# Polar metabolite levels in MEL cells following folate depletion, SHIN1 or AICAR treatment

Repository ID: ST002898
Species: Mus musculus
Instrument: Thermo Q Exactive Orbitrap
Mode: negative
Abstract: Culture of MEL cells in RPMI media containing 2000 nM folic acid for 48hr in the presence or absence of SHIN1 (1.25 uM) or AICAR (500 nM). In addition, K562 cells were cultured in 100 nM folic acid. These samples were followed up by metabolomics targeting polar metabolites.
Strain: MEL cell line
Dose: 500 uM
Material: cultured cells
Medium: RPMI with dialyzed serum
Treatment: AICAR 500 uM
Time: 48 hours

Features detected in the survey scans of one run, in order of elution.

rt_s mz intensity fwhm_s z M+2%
556 272.041 1.1e5 14 - -
556 101.072 1.1e5 9 - -
556 82.030 1.1e5 14 - -
556 112.040 8.2e4 9 - -
556 100.040 8.1e4 25 - -
556 341.072 7.2e4 11 - -
558 124.007 9.8e5 14 - -
558 217.046 6.8e5 14 - -
558 311.061 5.6e5 14 - -
558 375.037 4.3e5 21 - -
558 218.066 3.9e5 14 - -
558 145.066 3.7e5 9 - -
558 365.036 2.5e5 9 - -
558 345.027 2.5e5 11 - -
558 343.076 2.4e5 9 - -
558 355.051 2.1e5 11 - -
558 264.072 2.0e5 11 - -
558 385.062 1.9e5 14 - -
558 145.070 1.8e5 9 - -
558 247.093 1.8e5 11 - -
558 73.569 1.8e5 14 - -
558 325.041 1.7e5 9 - -
558 73.568 1.5e5 11 - -
558 259.057 9.2e4 9 - -
558 397.025 7.2e4 9 - -
560 174.963 2.2e5 16 - -
560 344.062 1.7e5 27 - -
560 157.123 1.6e5 39 - -
563 838.138 1.0e6 11 1 -
563 121.040 9.9e5 14 - -
563 373.038 4.0e5 11 - -
563 112.988 3.6e5 9 - -
563 329.060 2.4e5 11 - -
563 374.041 2.0e5 16 - -
563 114.039 1.7e5 11 - -
565 190.035 7.3e5 14 - -
565 118.051 6.6e5 14 - -
565 384.018 6.0e5 11 - -
565 197.006 5.8e5 14 - -
565 201.021 5.7e5 16 - -
565 153.028 4.8e5 11 - -
565 361.021 3.6e5 18 - -
565 116.007 2.2e5 16 - -
565 95.025 2.1e5 9 - -
565 132.043 2.0e5 9 - -
565 170.046 1.8e5 18 - -
565 200.025 1.8e5 11 - -
565 393.048 1.6e5 16 - -
567 175.031 1.1e6 14 - -
567 358.046 7.8e5 18 - -
567 127.003 5.5e5 16 - -
567 134.045 5.5e5 14 - -
567 292.067 5.3e5 14 - -
567 175.035 4.8e5 11 - -
567 278.002 3.3e5 14 - -
567 283.057 3.1e5 14 - -
567 318.063 2.3e5 9 - -
567 849.117 2.3e5 14 - -
567 253.002 2.0e5 16 - -
567 391.032 1.7e5 9 - -
567 215.004 1.5e5 11 - -
567 113.987 9.1e4 9 - -
567 502.101 7.0e4 7 - -
569 187.001 7.5e5 16 - -
569 186.015 7.2e5 14 - -
569 114.015 7.2e5 11 - -
569 370.022 5.9e5 11 - -
569 114.023 5.2e5 14 - -
569 332.062 3.7e5 32 - -
569 114.015 3.3e5 14 - -
569 185.990 3.3e5 11 - -
569 186.073 3.0e5 14 - -
569 383.010 2.8e5 11 - -
569 471.104 2.0e5 14 - -
569 252.072 7.5e4 9 - -
572 70.030 1.1e6 7 - -
572 113.012 8.7e5 11 - -
572 85.017 7.5e5 14 - -
572 98.025 7.0e5 18 - -
572 245.971 6.4e5 14 - -
572 115.016 4.3e5 16 - -
572 95.980 3.6e5 141 - -
572 581.997 3.5e5 9 1 -
572 603.991 3.5e5 11 - -
572 225.984 3.0e5 11 - -
572 172.025 2.4e5 30 - -
572 263.981 1.6e5 11 - -
572 157.123 1.4e5 16 - -
574 371.000 1.0e6 14 1 -
574 201.999 4.0e5 18 - -
574 330.027 3.2e5 9 - -
574 261.072 3.1e5 16 - -
574 144.030 3.0e5 11 - -
574 171.006 2.0e5 9 - -
574 666.109 1.8e5 9 - -
574 185.977 1.8e5 11 - -
574 154.012 1.7e5 9 - -
574 241.961 1.1e5 9 - -
574 112.004 9.1e4 25 - -
576 139.999 3.3e5 23 - -
576 337.089 2.5e5 18 - -
576 511.104 8.4e4 11 1 -
579 324.093 8.7e5 14 - -
579 243.014 2.9e5 14 - -
579 177.004 2.8e5 25 - -
579 515.070 1.8e5 9 1 -
579 274.104 1.5e5 9 - -
579 74.994 8.0e4 11 - -
581 173.020 1.0e6 14 - -
581 493.087 6.0e5 11 1 -
581 378.031 5.3e5 27 - -
581 108.042 5.2e5 11 - -
581 366.031 4.2e5 11 - -
581 332.025 2.4e5 11 - -
581 378.067 2.2e5 14 - -
581 153.019 1.3e5 16 - -
581 401.060 1.2e5 9 - -
581 137.034 1.2e5 32 - -
581 502.110 7.1e4 7 - -
583 334.077 1.0e6 14 - -
583 316.067 8.6e5 14 - -
583 152.534 8.2e5 11 - -
583 521.131 4.7e5 9 - -
583 328.058 4.5e5 11 - -
583 569.112 3.8e5 9 - -
583 245.030 3.2e5 16 - -
583 272.088 3.1e5 14 - -
583 111.020 2.9e5 14 - -
583 187.024 2.1e5 39 - -
583 236.030 2.1e5 9 - -
583 288.035 1.5e5 18 - -
583 77.028 1.4e5 11 - -
583 355.040 1.2e5 9 - -
583 116.035 1.2e5 80 - -
583 201.040 1.2e5 11 - -
583 198.954 1.1e5 14 - -
583 239.003 1.1e5 9 - -
583 273.024 9.9e4 11 - -
583 307.114 9.3e4 11 - -
583 305.032 8.9e4 9 - -
583 249.025 7.4e4 16 - -
585 323.062 7.5e5 25 1 -
585 348.057 6.9e5 11 - -
585 317.015 4.6e5 57 - -
585 314.051 4.2e5 14 - -
585 235.045 3.1e5 18 - -
585 259.009 3.1e5 32 - -
585 409.098 2.8e5 18 - -
585 291.035 2.7e5 39 - -
585 313.067 2.6e5 11 - -
585 248.058 2.5e5 9 - -
585 261.025 2.5e5 32 - -
585 390.108 2.2e5 14 - -
585 321.046 1.9e5 16 - -
585 279.035 1.9e5 14 - -
585 289.019 1.9e5 14 - -
585 262.056 1.7e5 14 - -
585 184.001 1.7e5 16 - -
585 288.072 1.6e5 34 - -
585 347.043 1.6e5 16 - -
585 217.035 1.6e5 9 - -
585 383.084 1.6e5 9 - -
585 170.009 1.5e5 18 - -
585 244.046 1.5e5 39 - -
585 170.993 1.5e5 7 - -
585 308.062 1.5e5 18 - -
585 405.067 1.5e5 11 - -
585 317.051 1.4e5 14 - -
585 202.003 1.4e5 16 - -
585 286.056 1.3e5 14 - -
585 258.061 1.3e5 16 - -
585 103.999 1.2e5 64 - -
585 141.019 1.2e5 9 - -
585 263.040 1.1e5 20 - -
585 215.019 1.1e5 9 - -
585 350.073 1.1e5 11 - -
585 293.051 9.1e4 9 - -
585 126.019 8.8e4 11 - -
585 124.040 8.7e4 11 - -
585 228.998 8.6e4 9 - -
585 127.999 7.7e4 36 - -
588 146.038 5.5e5 14 - -
588 110.985 5.2e5 11 - -
588 320.062 4.2e5 27 - -
588 397.114 4.0e5 11 - -
588 146.035 3.9e5 14 - -
588 145.997 3.4e5 14 - -
588 304.114 2.8e5 11 - -
588 423.029 2.6e5 16 - -
588 155.994 2.4e5 27 - -
588 326.072 2.3e5 11 - -
588 260.041 2.2e5 16 - -
588 96.977 2.2e5 73 - -
588 338.073 1.9e5 14 - -
588 228.051 1.8e5 14 - -
588 315.035 1.5e5 18 - -
588 130.087 1.2e5 27 - -
588 331.046 1.2e5 11 - -
588 276.072 1.1e5 11 - -
588 335.072 1.1e5 11 - -
